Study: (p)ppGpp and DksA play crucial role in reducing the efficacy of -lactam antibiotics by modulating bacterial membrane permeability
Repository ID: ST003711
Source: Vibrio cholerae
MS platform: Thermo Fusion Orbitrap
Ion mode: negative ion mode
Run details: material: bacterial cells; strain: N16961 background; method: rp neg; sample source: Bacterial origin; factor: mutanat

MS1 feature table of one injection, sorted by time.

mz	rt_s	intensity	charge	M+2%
159.0073	492	8.7e3	-	-
229.0103	492	7.3e3	-	-
187.9344	492	6.6e3	-	-
236.9993	492	6.4e3	-	-
349.9123	492	6.0e3	-	-
656.8858	492	4.8e3	-	-
277.9951	494	1.1e4	-	-
291.9864	494	1.1e4	-	-
257.0055	494	1.1e4	-	-
292.0110	494	8.9e3	-	-
237.0357	494	8.4e3	-	-
193.0093	494	8.1e3	-	-
193.0506	494	7.4e3	-	-
146.9873	494	6.6e3	-	-
284.9248	494	6.2e3	-	-
272.9122	494	5.2e3	-	-
463.8962	496	1.7e4	-	-
302.9912	496	1.1e4	-	-
239.0113	496	9.0e3	-	-
142.9924	496	7.3e3	-	-
320.9817	496	6.8e3	-	-
334.9975	497	1.5e4	-	-
213.0156	497	1.0e4	-	-
264.9346	497	7.0e3	-	-
235.0200	497	7.0e3	-	-
321.9970	497	6.2e3	-	-
361.9696	497	5.8e3	-	-
160.9760	499	1.7e4	-	-
599.8713	499	8.4e3	-	-
154.9327	499	6.3e3	-	-
447.1302	499	6.0e3	-	-
498.9161	499	5.7e3	-	-
230.9889	501	1.0e4	-	-
277.0081	501	6.9e3	-	-
282.9780	501	6.4e3	-	-
128.9495	501	5.3e3	-	-
293.0068	503	3.1e4	-	-
309.9970	503	2.8e4	-	-
208.9843	503	2.3e4	-	-
261.0167	503	1.2e4	-	-
325.9883	503	1.1e4	-	-
572.8522	503	1.0e4	-	-
412.8990	503	9.9e3	-	-
331.0224	503	8.0e3	-	-
325.0127	503	7.1e3	-	-
225.0156	503	6.4e3	-	-
544.2170	503	5.8e3	-	-
435.9062	503	5.3e3	-	-
348.0126	503	5.1e3	-	-
304.9868	504	3.1e4	-	-
255.0263	504	2.0e4	-	-
236.9793	504	1.4e4	-	-
287.0325	504	1.4e4	-	-
304.9142	504	1.0e4	-	-
363.0287	504	9.1e3	-	-
422.9911	504	8.9e3	-	-
372.9940	504	6.3e3	-	-
267.8482	504	5.9e3	-	-
218.9345	504	4.7e3	-	-
171.1026	506	3.4e4	-	-
268.9852	506	3.1e4	-	-
395.9088	506	2.7e4	-	-
327.9213	506	2.3e4	-	-
130.9835	506	1.7e4	-	-
350.2550	506	9.3e3	-	-
198.9227	506	6.7e3	-	-
409.0141	506	5.5e3	-	-
479.8692	506	5.4e3	-	-
170.9874	508	1.7e4	-	-
272.9806	508	1.4e4	-	-
385.8800	508	1.1e4	-	-
354.0031	508	1.0e4	-	-
521.8549	508	7.4e3	-	-
204.9246	508	7.2e3	-	-
364.9880	508	7.0e3	-	-
319.0026	510	2.8e4	-	-
190.9937	510	2.2e4	-	-
391.8969	510	1.9e4	-	-
274.9962	512	2.4e4	-	-
186.9988	512	2.0e4	-	-
360.2394	512	2.0e4	-	-
381.0193	512	1.6e4	-	-
185.0819	512	1.3e4	-	-
352.9880	512	1.2e4	-	-
166.9243	512	9.6e3	-	-
462.8791	512	8.8e3	-	-
393.9758	512	8.4e3	-	-
315.8776	512	7.0e3	-	-
576.8640	512	6.7e3	-	-
269.0421	512	6.4e3	-	-
164.9272	513	2.9e4	-	-
333.0182	513	2.3e4	-	-
204.9894	513	2.3e4	-	-
307.0026	513	2.2e4	-	-
315.0276	513	9.6e3	-	-
219.0051	513	9.3e3	-	-
214.9534	513	9.2e3	-	-
440.8893	513	9.0e3	-	-
387.1147	513	7.4e3	-	-
306.9823	515	3.1e4	-	-
323.9095	515	3.0e4	-	-
286.9762	515	2.9e4	-	-
365.0245	515	1.7e4	-	-
243.0062	515	1.6e4	-	-
253.0106	515	1.6e4	-	-
379.0039	515	1.0e4	-	-
317.9515	515	9.4e3	-	-
395.0350	515	7.4e3	-	-
185.9112	515	6.6e3	-	-
300.9915	517	3.0e4	-	-
215.9218	517	2.4e4	-	-
350.9285	517	1.9e4	-	-
321.0183	517	1.9e4	-	-
325.0133	517	1.7e4	-	-
301.0120	517	1.5e4	-	-
91.0141	517	1.3e4	-	-
281.0058	517	9.8e3	-	-
347.0338	517	8.2e3	-	-
417.0005	519	2.4e4	-	-
174.9987	519	2.0e4	-	-
195.0050	519	1.4e4	-	-
605.8884	519	1.1e4	-	-
317.8925	519	9.1e3	-	-
408.8872	519	8.7e3	-	-
396.9943	519	8.5e3	-	-
343.9789	519	8.4e3	-	-
324.0125	519	7.9e3	-	-
346.9973	519	7.7e3	-	-
508.8765	519	7.2e3	-	-
227.9668	519	6.2e3	-	-
127.0011	519	6.0e3	-	-
242.9862	520	3.3e4	-	-
271.0012	520	3.1e4	-	-
159.1026	520	2.8e4	-	-
469.9131	520	2.7e4	-	-
514.8935	520	2.6e4	-	-
152.0352	520	2.0e4	-	-
265.0108	520	1.5e4	-	-
351.0450	520	1.5e4	-	-
233.0045	520	1.4e4	-	-
531.8837	520	1.3e4	-	-
371.9934	520	1.3e4	-	-
296.8905	520	1.3e4	-	-
335.0339	520	1.2e4	-	-
313.0120	520	1.1e4	-	-
357.9946	520	9.5e3	-	-
361.0130	520	7.3e3	-	-
372.9017	520	6.8e3	-	-
369.0355	522	3.5e4	-	-
252.9907	522	2.7e4	-	-
257.0019	522	2.3e4	-	-
236.9957	522	2.0e4	-	-
175.9686	522	1.9e4	-	-
582.8810	522	1.5e4	-	-
300.9024	522	1.4e4	-	-
99.9256	522	1.4e4	-	-
205.0094	522	1.4e4	-	-
297.0169	522	1.4e4	-	-
148.9496	522	1.2e4	-	-
301.0482	522	1.0e4	-	-
411.8815	522	9.6e3	-	-
257.9191	522	9.1e3	-	-
345.0182	522	9.1e3	-	-
425.0255	522	8.8e3	-	-
454.9973	522	7.0e3	-	-
383.0152	524	3.2e4	-	-
260.9967	524	2.8e4	-	-
294.9987	524	2.5e4	-	-
442.8941	524	2.3e4	-	-
202.9937	524	2.1e4	-	-
263.0121	524	1.8e4	-	-
356.0236	524	9.4e3	-	-
336.9931	526	3.5e4	-	-
339.0088	526	3.3e4	-	-
289.0080	526	3.2e4	-	-
311.0134	526	3.0e4	-	-
371.0150	526	2.8e4	-	-
327.0050	526	2.0e4	-	-
463.0213	526	2.0e4	-	-
543.2133	526	1.9e4	-	-
243.9563	526	1.7e4	-	-
271.0175	526	1.3e4	-	-
309.0143	526	1.1e4	-	-
249.0157	526	9.7e3	-	-
437.0068	526	9.1e3	-	-
309.9769	526	8.3e3	-	-
292.9870	528	3.6e4	-	-
327.9874	528	3.3e4	-	-
218.9887	528	2.0e4	-	-
319.0387	528	1.9e4	-	-
413.0256	528	1.5e4	-	-
436.8772	528	1.4e4	-	-
311.9438	528	1.3e4	-	-
342.0026	528	1.3e4	-	-
757.1689	528	1.3e4	-	-
375.9852	528	1.1e4	-	-
571.2448	528	8.0e3	-	-
288.9918	529	3.2e4	-	-
269.0020	529	2.8e4	-	-
342.9837	529	2.1e4	-	-
